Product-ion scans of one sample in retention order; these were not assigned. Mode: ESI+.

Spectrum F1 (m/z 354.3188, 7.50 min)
75.027	14
85.100	8
86.047	8
99.063	17
101.043	17
103.055	10
117.073	26
313.291	45
314.289	11
331.238	12
331.304	100
332.307	18
349.316	11
354.319	52

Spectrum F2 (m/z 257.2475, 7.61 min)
89.063	8
93.068	6
95.087	9
101.060	7
103.074	7
110.104	5
153.127	6
159.137	11
173.160	5
188.171	7
237.218	6
239.147	6
240.262	5
257.250	100

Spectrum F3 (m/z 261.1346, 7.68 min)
97.106	11
147.115	6
258.986	5
261.132	100

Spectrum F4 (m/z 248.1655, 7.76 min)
124.087	100
148.089	13
162.915	8
165.118	7
179.076	8
206.140	13
226.898	8
230.134	6

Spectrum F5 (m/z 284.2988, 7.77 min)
88.076	21
215.887	6
243.865	5
248.242	8
266.806	6
284.296	100

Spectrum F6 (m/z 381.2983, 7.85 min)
91.057	5
127.036	9
161.091	10
193.055	9
201.083	7
321.205	9
321.314	11
326.159	6
338.350	13
345.103	9
377.861	5
379.188	5
379.239	5
381.300	100

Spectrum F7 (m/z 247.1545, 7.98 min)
83.059	6
124.087	100
125.092	6
163.090	12
163.905	5
165.113	9
189.111	5
203.136	5
204.152	7
231.140	9

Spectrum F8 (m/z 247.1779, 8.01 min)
83.060	5
124.065	3
124.087	100
125.092	12
148.079	10
149.092	7
165.116	7
189.107	4
208.881	4

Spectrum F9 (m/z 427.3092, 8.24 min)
87.045	77
118.993	59
161.135	74
165.092	44
193.198	56
237.894	74
242.285	74
247.167	44
251.167	56
285.817	100
324.329	54
397.299	51
425.205	80

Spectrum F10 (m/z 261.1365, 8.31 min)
190.093	100
219.870	41

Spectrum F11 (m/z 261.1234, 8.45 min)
80.953	100
100.077	27
117.040	53
231.031	40

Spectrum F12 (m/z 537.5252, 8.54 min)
87.040	11
115.075	10
175.131	10
223.103	10
250.924	10
251.050	10
256.265	14
281.297	17
282.280	100
283.278	11
299.061	18
299.313	23
477.247	12
537.529	46

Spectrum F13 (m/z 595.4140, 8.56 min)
117.093	12
133.086	5
157.126	16
175.136	5
282.278	9
291.223	5
309.326	20
310.311	100
311.314	18
327.336	19
349.274	5
384.749	6
593.462	5
593.598	81

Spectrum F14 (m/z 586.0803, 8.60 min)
87.046	28
117.091	19
167.937	16
186.965	16
187.149	14
288.996	16
373.024	15
373.976	16
393.975	21
475.998	25
524.265	15
558.018	100
559.022	42
582.877	15

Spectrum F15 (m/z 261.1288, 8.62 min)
173.133	5
197.925	6
225.116	8
261.132	100

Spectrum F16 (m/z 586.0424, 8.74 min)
99.083	8
186.984	8
231.942	8
244.920	7
245.940	8
290.922	11
311.942	8
352.946	12
355.245	8
496.007	10
558.019	49
559.027	20
582.366	7
586.047	100

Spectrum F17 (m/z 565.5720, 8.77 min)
172.115	12
281.296	11
282.281	40
283.283	18
299.304	18
309.323	11
310.315	100
311.316	27
312.320	21
327.339	20
562.334	12
562.481	10
563.374	15
565.573	70

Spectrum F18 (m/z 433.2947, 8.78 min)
98.985	38
116.995	11
184.887	10
190.904	13
194.994	25
195.999	11
198.017	13
219.178	10
229.000	28
267.176	14
293.005	12
364.249	11
375.242	10
433.298	100

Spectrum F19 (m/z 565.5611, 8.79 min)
99.083	7
102.055	6
282.282	41
283.285	11
299.304	13
309.326	6
310.311	43
311.320	19
327.336	22
364.025	6
545.488	6
563.328	7
563.382	27
565.564	100

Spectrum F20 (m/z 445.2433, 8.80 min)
106.088	10
121.104	11
133.084	9
141.024	9
207.033	12
225.043	8
269.098	11
371.264	9
399.232	18
399.260	9
442.360	10
443.304	31
443.381	12
445.241	100

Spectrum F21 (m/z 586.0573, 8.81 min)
207.919	16
233.171	18
236.138	15
251.167	18
274.928	16
317.298	15
349.967	18
375.859	18
394.973	21
475.989	39
503.760	16
558.017	100
583.901	18
584.391	17

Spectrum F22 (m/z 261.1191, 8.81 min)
135.118	56
175.065	100
231.034	53

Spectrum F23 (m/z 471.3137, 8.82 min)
81.069	82
95.085	88
134.993	75
188.102	70
249.069	77
268.857	77
272.036	62
284.805	100
347.245	75
382.739	77
390.470	75
468.071	92
469.356	75
469.440	72

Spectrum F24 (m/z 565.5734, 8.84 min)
153.046	6
196.948	6
281.293	11
282.279	67
283.149	8
283.282	18
299.262	6
309.327	9
310.308	100
311.280	7
311.311	21
327.338	21
563.320	7
565.572	99

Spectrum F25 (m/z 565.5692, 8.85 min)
117.085	7
281.294	12
282.281	98
283.280	17
284.296	8
299.309	18
309.331	19
310.311	100
311.319	9
327.337	24
328.294	7
340.024	9
549.335	8
563.399	6

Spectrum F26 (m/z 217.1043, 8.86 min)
163.146	8
187.113	11
189.112	10
200.083	7
203.130	9
217.103	100

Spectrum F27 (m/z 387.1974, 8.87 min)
118.085	7
137.003	7
147.122	8
149.132	8
167.057	6
175.100	8
194.010	11
219.117	10
284.156	7
339.350	10
341.195	12
385.252	21
385.288	6
387.200	100

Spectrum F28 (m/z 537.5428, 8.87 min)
110.071	8
117.089	13
121.105	7
175.133	12
256.265	15
281.297	33
281.981	8
282.278	100
283.282	14
299.299	27
309.344	11
365.167	11
421.255	9
433.148	9

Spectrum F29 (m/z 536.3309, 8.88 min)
141.056	11
177.159	8
253.266	8
281.294	27
282.280	100
283.281	23
299.316	11
309.104	18
355.065	12
365.167	19
421.233	15
477.293	11
477.680	9
533.338	15

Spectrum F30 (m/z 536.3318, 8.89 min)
99.083	9
253.044	14
268.304	11
268.978	13
271.053	11
282.279	100
283.280	20
299.308	16
310.137	9
365.163	44
421.237	22
477.292	28
478.301	19
518.217	11

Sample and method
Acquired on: maXis
Study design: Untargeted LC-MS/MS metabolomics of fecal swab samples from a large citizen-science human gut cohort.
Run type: blank
Dataset: AmericanGut3K dataset
Keywords: Fecal
